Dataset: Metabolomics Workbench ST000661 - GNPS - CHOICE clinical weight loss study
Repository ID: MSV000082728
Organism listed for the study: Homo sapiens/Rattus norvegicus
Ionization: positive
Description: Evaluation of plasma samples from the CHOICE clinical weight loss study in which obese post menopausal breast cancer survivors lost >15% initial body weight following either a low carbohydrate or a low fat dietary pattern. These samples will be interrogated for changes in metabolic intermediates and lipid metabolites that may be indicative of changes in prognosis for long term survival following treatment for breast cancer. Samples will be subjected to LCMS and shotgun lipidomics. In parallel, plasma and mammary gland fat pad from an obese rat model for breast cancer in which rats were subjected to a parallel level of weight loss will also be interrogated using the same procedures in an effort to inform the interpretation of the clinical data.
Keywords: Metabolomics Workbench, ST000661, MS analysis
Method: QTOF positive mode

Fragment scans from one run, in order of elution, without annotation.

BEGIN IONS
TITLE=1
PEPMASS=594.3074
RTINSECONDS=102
86.0997 5
104.1082 58
162.9467 27
184.0727 63
295.1941 6
419.1871 48
431.1894 49
475.2156 40
478.2607 91
482.7397 7
534.2864 107
535.2334 9
592.4285 8
594.3087 999
END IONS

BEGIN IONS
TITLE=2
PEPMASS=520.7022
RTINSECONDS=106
86.1002 104
104.1088 321
125.0022 168
184.0731 999
382.3114 110
403.3564 141
443.2392 148
460.2469 121
460.2728 151
461.2643 524
484.3791 93
502.3297 389
502.3935 237
502.4167 231
END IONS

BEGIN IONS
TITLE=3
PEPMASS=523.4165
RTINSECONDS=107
86.0980 46
104.1084 234
105.1114 61
125.0004 75
184.0735 999
185.0766 270
340.2934 55
505.3482 416
521.7065 47
END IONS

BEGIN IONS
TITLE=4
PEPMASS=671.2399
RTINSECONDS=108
116.9674 113
195.0358 999
671.2448 367
END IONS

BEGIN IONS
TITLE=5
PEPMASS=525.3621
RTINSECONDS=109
86.1036 11
104.1080 48
105.1122 9
125.0033 32
127.0041 11
184.0727 168
185.0776 65
186.0766 94
195.0345 10
507.3572 112
523.6705 21
525.3641 999
END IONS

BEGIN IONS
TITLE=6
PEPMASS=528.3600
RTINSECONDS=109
104.1089 46
289.2688 23
339.2871 38
425.2643 89
427.0204 19
469.2895 452
469.3291 24
528.3622 999
END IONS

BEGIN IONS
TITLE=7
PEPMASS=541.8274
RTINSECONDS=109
104.1090 154
184.0678 18
241.1036 30
457.2040 69
501.2234 58
504.3405 101
505.3563 87
505.4229 29
512.2858 95
523.4307 118
540.1168 15
541.8332 999
END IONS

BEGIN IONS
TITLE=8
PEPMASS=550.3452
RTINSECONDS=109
59.0628 64
124.9981 32
184.0730 701
435.1732 33
447.2398 41
548.6129 76
550.3503 999
END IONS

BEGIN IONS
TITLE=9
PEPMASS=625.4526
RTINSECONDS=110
104.1088 178
184.0719 166
185.0715 28
237.0810 27
237.0957 9
371.0510 23
528.3194 41
625.4547 999
END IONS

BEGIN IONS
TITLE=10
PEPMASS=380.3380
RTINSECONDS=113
89.0616 50
149.0267 115
151.0957 43
195.1216 44
319.1933 159
320.1979 999
320.2229 48
363.3101 549
380.3409 116
END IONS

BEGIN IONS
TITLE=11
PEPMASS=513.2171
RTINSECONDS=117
232.9840 87
250.9945 52
319.1965 158
393.1989 72
457.1516 999
513.2204 818
END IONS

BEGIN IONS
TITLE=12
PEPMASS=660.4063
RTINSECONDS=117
146.9819 40
184.0733 999
455.3731 177
477.3570 769
492.2473 184
601.3445 869
658.3276 43
END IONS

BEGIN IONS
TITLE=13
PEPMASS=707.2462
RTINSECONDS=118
217.0166 70
324.9099 60
427.0101 364
445.0119 46
457.1509 907
513.2157 509
513.3609 37
707.2463 999
END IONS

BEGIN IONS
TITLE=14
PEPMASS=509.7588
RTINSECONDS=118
184.0717 999
491.3641 52
492.3416 900
492.3576 302
END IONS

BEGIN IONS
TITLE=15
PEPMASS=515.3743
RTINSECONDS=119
104.1071 114
124.9976 41
125.0028 184
184.0731 999
327.2918 136
456.2917 215
459.1594 69
469.3302 93
492.3355 119
492.3715 72
END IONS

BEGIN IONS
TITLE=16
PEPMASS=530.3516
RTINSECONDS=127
104.1080 101
321.0281 77
377.0910 239
377.1258 100
433.1582 125
471.2861 999
489.2151 342
END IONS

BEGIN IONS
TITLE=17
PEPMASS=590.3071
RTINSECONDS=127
101.0731 200
102.0935 350
201.0498 255
202.0440 183
377.0888 300
395.0815 370
396.0732 550
433.1520 736
471.1030 209
489.2013 213
489.2481 170
532.3303 415
572.1890 138
590.3008 999
END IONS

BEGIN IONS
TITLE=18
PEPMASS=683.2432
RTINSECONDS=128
116.9687 101
195.0363 999
683.2446 603
END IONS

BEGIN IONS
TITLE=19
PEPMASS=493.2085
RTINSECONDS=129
215.1441 51
223.0497 107
271.2071 87
279.1104 109
321.0276 203
335.1782 197
377.0915 387
433.1538 999
END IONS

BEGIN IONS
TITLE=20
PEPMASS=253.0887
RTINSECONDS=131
59.0648 387
114.9545 46
116.9686 703
134.9790 54
195.0360 999
END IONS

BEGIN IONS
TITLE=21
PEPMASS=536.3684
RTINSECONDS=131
104.1086 229
124.9970 100
184.0768 931
195.0396 125
353.3053 337
415.0353 366
439.1573 228
441.9867 189
478.2052 98
478.2253 196
495.2242 999
518.3839 716
END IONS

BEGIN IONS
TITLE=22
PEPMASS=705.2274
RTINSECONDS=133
217.0178 349
448.9940 313
455.1356 233
511.1953 959
705.2272 999
END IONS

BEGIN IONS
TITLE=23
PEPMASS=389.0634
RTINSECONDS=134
116.9690 360
134.9789 47
195.0362 999
371.0523 138
389.0655 56
END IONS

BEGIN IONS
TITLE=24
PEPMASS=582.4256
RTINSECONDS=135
184.0734 496
524.3709 999
582.4213 107
END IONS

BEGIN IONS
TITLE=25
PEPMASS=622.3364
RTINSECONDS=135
104.1084 41
162.9473 30
184.0760 87
236.9877 41
428.0081 103
447.2143 73
459.2204 68
503.2427 37
506.2860 82
506.3111 42
562.3066 49
562.3217 60
604.0334 105
622.3361 999
END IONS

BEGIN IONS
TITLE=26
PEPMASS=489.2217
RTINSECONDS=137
146.8741 43
148.8896 22
232.9795 239
233.0069 41
294.9910 144
377.0855 34
387.1180 17
489.2230 999
END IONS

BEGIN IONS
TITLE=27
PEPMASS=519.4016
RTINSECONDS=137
159.1362 23
465.3786 79
483.3777 141
501.3948 331
519.4048 999
END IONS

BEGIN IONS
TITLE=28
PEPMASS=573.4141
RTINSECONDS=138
116.9696 14
184.0698 13
195.0360 107
195.0559 13
256.9539 10
453.1846 196
513.2022 44
513.3337 64
541.3779 37
555.4467 57
573.4203 999
END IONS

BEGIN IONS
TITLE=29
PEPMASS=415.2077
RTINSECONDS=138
116.9697 28
217.0151 26
221.0788 43
295.1912 643
355.0057 44
355.0676 110
355.2327 77
415.2079 999
END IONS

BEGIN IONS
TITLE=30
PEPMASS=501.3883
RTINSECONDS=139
159.0777 56
195.0354 31
215.1417 32
279.1043 123
307.1895 97
321.0283 59
335.1769 403
377.0876 292
433.1613 642
433.1915 69
439.2576 69
457.3365 94
465.3686 48
501.3945 999
END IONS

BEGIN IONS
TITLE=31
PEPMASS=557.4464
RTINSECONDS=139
301.1255 50
335.2262 166
337.2048 71
395.1805 128
428.7581 100
429.2619 67
437.2079 132
453.2326 275
497.2079 43
497.2264 86
497.2942 108
498.3078 65
521.4437 66
557.4503 999
END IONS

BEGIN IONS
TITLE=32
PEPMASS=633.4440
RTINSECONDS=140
184.0686 18
195.0363 29
255.1123 54
295.2019 23
299.1348 65
299.1481 28
429.1669 25
546.3336 29
573.3278 82
573.4180 307
597.2405 30
615.4182 41
615.4462 20
633.4440 999
END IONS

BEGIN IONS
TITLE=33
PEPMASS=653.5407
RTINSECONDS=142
59.0643 999
59.0786 143
104.1061 571
171.0991 244
184.0714 678
185.0716 635
186.0756 127
580.2285 899
651.3611 238
END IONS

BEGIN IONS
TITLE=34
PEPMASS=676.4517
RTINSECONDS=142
125.0037 16
184.0725 304
616.1816 100
676.4550 999
END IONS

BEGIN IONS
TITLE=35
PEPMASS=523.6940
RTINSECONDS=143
124.9992 77
184.0741 999
333.2805 75
341.3309 51
447.2914 87
469.4075 238
470.4111 89
487.4171 234
505.4239 600
506.3585 490
506.3718 93
END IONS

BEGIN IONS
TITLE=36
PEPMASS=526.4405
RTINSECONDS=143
86.0986 49
104.1081 245
105.1118 99
125.0005 78
184.0731 999
185.0765 456
186.0772 317
343.3110 47
508.3631 658
524.7146 66
END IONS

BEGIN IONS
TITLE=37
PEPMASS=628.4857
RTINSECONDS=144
104.1071 355
262.0816 66
465.2285 297
487.2817 362
525.2471 148
546.3563 999
568.3339 177
END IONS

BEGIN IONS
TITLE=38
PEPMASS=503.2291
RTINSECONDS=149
147.0197 98
320.0113 58
321.0307 335
377.0894 999
433.1538 180
503.2319 206
END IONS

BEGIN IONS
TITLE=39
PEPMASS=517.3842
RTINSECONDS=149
116.9695 14
148.8899 21
195.0316 36
232.9824 46
234.9919 10
235.0792 100
235.1361 27
237.1460 160
239.1619 97
301.2180 45
459.2814 93
517.3875 999
END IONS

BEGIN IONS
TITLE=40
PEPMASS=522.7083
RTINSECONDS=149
125.0009 172
184.0714 974
328.2393 93
406.3759 207
444.3916 216
468.3900 999
487.3805 453
504.3458 346
504.4092 346
END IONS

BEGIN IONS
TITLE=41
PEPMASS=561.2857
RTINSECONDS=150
59.0632 113
59.0698 123
459.2200 284
479.1830 58
479.2007 77
487.2793 20
487.3182 78
501.2549 148
520.2574 242
520.2816 101
561.2895 999
END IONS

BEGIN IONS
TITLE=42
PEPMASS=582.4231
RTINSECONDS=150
184.0732 102
506.3564 41
524.3723 999
END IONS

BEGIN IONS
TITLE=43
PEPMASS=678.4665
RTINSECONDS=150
184.0747 344
185.0753 32
678.4644 999
END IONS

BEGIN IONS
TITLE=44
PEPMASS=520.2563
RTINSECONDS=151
321.0290 383
321.2226 70
377.0935 999
433.1561 468
437.1570 81
459.2172 198
479.1987 903
479.2435 106
497.2013 65
503.2346 784
END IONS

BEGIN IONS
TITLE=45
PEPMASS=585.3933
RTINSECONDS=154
195.0348 35
203.1452 34
219.1741 719
220.1777 753
221.1814 364
525.2206 54
585.3908 999
END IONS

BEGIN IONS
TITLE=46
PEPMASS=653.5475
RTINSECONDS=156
184.0738 71
525.1815 57
581.2463 253
581.2768 67
635.2941 41
636.2939 46
637.3031 999
653.5496 143
END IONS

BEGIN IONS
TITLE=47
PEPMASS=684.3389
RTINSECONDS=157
582.2584 66
583.2445 108
639.3096 175
643.3120 999
661.3196 167
END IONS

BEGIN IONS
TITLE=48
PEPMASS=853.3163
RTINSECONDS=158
217.0176 326
659.2839 694
853.3142 999
END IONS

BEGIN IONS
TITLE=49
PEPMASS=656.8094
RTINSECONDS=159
525.1799 78
527.1865 84
581.2445 260
582.2401 73
583.2456 383
637.3026 701
638.3139 50
639.3110 999
640.3138 45
654.3184 43
656.8177 149
END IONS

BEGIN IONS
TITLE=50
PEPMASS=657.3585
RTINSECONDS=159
527.1882 59
528.1874 65
581.2397 92
582.2457 92
583.2514 102
584.2508 322
637.3021 181
638.3076 200
639.3109 51
640.3141 999
END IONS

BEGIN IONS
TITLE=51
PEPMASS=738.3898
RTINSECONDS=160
102.0934 101
525.1799 57
537.1622 22
581.2357 132
581.2591 60
637.3083 546
659.2909 100
720.3046 32
735.2638 26
738.3909 999
END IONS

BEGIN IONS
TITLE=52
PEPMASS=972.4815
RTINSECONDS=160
581.2422 148
637.3053 999
654.3304 273
972.4827 183
END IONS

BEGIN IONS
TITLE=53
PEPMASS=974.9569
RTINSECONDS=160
581.2471 163
637.3013 999
638.3086 53
654.3326 109
659.2874 565
966.4439 49
974.9590 599
END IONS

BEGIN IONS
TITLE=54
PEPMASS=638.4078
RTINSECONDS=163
337.0233 85
338.0274 44
393.0863 66
394.0898 57
470.1207 46
525.1801 92
526.1833 278
581.2422 157
582.2462 999
END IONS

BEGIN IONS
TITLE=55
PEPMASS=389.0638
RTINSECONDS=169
116.9686 388
134.9790 52
195.0362 999
371.0547 188
389.0657 58
END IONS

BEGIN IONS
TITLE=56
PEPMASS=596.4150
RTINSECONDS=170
137.0603 179
141.0162 30
161.0600 27
401.1960 125
402.2022 218
403.3568 595
468.3938 40
538.4000 37
543.3633 245
561.4985 38
578.4934 64
596.4208 999
END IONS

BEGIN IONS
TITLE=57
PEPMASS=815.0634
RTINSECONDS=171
324.9093 63
427.0140 473
603.0314 874
621.0132 113
621.0391 999
797.0538 486
797.0839 128
815.0707 549
END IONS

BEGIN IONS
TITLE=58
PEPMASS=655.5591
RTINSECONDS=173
59.0647 109
219.1785 50
461.3634 42
581.2424 44
582.2446 123
638.3176 362
655.5599 999
END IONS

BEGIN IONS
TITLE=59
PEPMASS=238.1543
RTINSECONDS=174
68.0285 96
84.0830 369
88.9399 239
116.9692 999
117.9725 562
134.9760 151
154.0763 108
155.0794 126
195.0354 319
196.0393 898
196.1076 203
196.1480 213
221.1584 189
238.1527 716
END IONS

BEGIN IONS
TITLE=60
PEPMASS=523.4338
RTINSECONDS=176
237.1921 45
249.2188 31
357.3104 96
470.4106 63
487.4269 86
488.4116 43
505.4253 665
505.4565 131
506.4442 44
523.4320 999
END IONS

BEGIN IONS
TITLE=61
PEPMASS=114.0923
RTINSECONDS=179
69.0714 115
77.0388 122
79.0553 165
96.0930 45
114.0938 999
END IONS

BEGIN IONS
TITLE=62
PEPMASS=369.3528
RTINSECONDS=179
119.0880 630
123.1271 296
135.1217 775
147.1162 162
159.1140 168
161.1311 169
195.0374 372
351.2849 999
END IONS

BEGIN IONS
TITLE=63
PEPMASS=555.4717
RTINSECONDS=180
59.0648 82
223.0644 179
224.0575 189
266.9990 227
281.0500 206
282.0571 414
355.0654 119
355.0776 214
356.0721 465
356.0880 60
371.1039 353
372.1021 999
451.1961 121
555.4710 275
END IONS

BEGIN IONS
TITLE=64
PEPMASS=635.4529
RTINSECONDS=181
355.2138 267
635.4541 999
END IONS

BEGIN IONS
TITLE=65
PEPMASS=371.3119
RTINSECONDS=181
116.9678 548
134.9768 71
184.8529 44
195.0363 999
266.9988 96
268.9494 126
311.0001 141
329.0068 299
355.0686 80
END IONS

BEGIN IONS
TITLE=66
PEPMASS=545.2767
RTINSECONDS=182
183.0417 170
229.0019 303
379.1100 145
435.1691 999
545.2806 366
END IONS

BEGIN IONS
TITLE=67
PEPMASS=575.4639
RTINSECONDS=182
97.1032 15
171.1069 40
217.0152 11
279.2260 25
291.2280 39
293.0055 13
515.3450 40
539.4335 105
557.4631 244
575.4616 999
END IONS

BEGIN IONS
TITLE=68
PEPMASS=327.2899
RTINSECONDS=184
57.0727 38
59.0690 116
111.1190 53
124.0768 19
137.1379 79
168.0557 44
228.0949 51
327.2913 999
END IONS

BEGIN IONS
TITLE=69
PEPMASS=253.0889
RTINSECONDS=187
59.0637 466
116.9688 686
134.9787 57
195.0356 999
253.0902 128
END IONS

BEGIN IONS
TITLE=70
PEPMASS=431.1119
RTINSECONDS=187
116.9690 122
134.9787 88
195.0351 564
237.0829 999
431.1147 95
END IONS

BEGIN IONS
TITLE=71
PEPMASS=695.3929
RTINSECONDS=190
184.0695 55
308.9291 190
351.3088 225
411.0324 999
429.0429 147
580.5421 244
695.3987 387
END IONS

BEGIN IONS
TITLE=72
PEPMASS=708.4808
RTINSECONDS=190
184.0744 168
309.2105 319
323.2516 44
383.2462 51
525.4116 45
667.5148 999
708.4710 673
END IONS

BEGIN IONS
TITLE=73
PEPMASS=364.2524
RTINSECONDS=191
255.2602 57
323.2254 999
329.2946 319
341.2375 93
347.3080 127
END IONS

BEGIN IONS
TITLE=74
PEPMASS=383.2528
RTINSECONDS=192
309.2072 78
323.2247 999
324.2293 49
341.2402 82
383.2532 325
END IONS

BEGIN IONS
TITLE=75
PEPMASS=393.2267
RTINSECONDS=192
81.0736 45
149.0218 999
167.0346 126
217.0190 560
306.9324 177
349.2610 94
350.9935 252
352.3092 754
END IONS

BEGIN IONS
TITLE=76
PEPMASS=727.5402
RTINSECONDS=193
309.2084 186
443.2667 117
667.5187 999
727.5430 90
END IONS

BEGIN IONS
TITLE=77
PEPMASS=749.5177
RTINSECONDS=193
309.2239 73
405.2414 65
465.2507 392
615.4711 144
629.4672 46
689.4933 999
690.4688 49
707.5073 86
749.5190 760
END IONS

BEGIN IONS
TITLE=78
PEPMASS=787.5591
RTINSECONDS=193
309.2083 244
383.2460 85
401.2583 59
443.2672 983
635.4943 85
653.5031 93
727.5400 355
787.5565 999
END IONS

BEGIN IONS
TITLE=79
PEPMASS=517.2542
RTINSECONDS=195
146.8715 40
148.8873 37
232.9816 231
232.9969 34
250.9943 31
323.2294 110
517.2601 999
END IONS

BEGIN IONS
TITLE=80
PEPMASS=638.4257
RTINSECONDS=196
59.0634 263
59.0773 56
325.0258 47
337.0222 36
518.2629 232
525.1741 15
578.2729 218
582.2455 63
638.4269 999
END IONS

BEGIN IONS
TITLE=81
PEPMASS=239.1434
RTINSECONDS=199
77.0509 36
105.0330 170
110.0228 22
127.0506 47
127.0882 35
127.1038 141
128.0355 59
154.0903 77
155.0504 259
163.0751 133
169.0997 243
170.0822 81
197.0902 346
239.1394 999
END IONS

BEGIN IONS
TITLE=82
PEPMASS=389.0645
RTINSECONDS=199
116.9688 352
134.9801 44
195.0361 999
371.0542 164
389.0655 51
END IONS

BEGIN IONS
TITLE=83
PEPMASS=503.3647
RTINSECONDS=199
116.9685 116
383.2450 52
467.3899 58
503.3692 999
END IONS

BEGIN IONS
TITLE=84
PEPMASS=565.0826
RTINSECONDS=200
195.0350 297
310.9934 149
329.0141 109
329.0371 64
371.0559 999
565.0858 142
END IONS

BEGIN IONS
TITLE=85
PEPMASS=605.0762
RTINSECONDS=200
217.0180 421
411.0471 999
587.0648 165
END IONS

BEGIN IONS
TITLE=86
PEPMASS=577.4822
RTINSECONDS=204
147.1169 48
161.1309 38
375.3261 38
405.3758 210
405.3997 80
411.3300 101
419.4055 41
435.3430 166
517.2595 113
523.4408 227
525.7379 91
559.4777 842
577.4833 999
END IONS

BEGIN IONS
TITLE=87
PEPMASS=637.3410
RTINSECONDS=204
165.0300 22
239.0793 8
297.1284 31
353.1863 115
353.2162 17
441.9793 10
525.2178 70
581.2729 110
581.3019 27
637.3387 999
END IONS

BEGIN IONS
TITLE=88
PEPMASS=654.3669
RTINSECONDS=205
353.1856 81
581.2756 161
637.3405 999
654.3602 128
END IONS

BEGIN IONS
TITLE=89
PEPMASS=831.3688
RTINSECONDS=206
116.9688 28
134.9749 15
195.0367 207
441.9815 30
617.9870 98
618.0021 88
619.0150 273
637.3383 357
813.0451 73
831.3720 999
END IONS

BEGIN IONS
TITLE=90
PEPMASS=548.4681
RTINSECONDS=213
251.1968 40
279.2327 85
419.3187 104
488.0592 225
531.4371 999
END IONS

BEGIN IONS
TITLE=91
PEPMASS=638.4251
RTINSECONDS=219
161.1314 316
201.1264 82
239.2427 100
257.2505 72
283.1286 65
301.1442 106
319.1534 58
337.0215 71
347.1466 205
576.4046 62
582.2496 241
603.3840 999
638.4255 914
END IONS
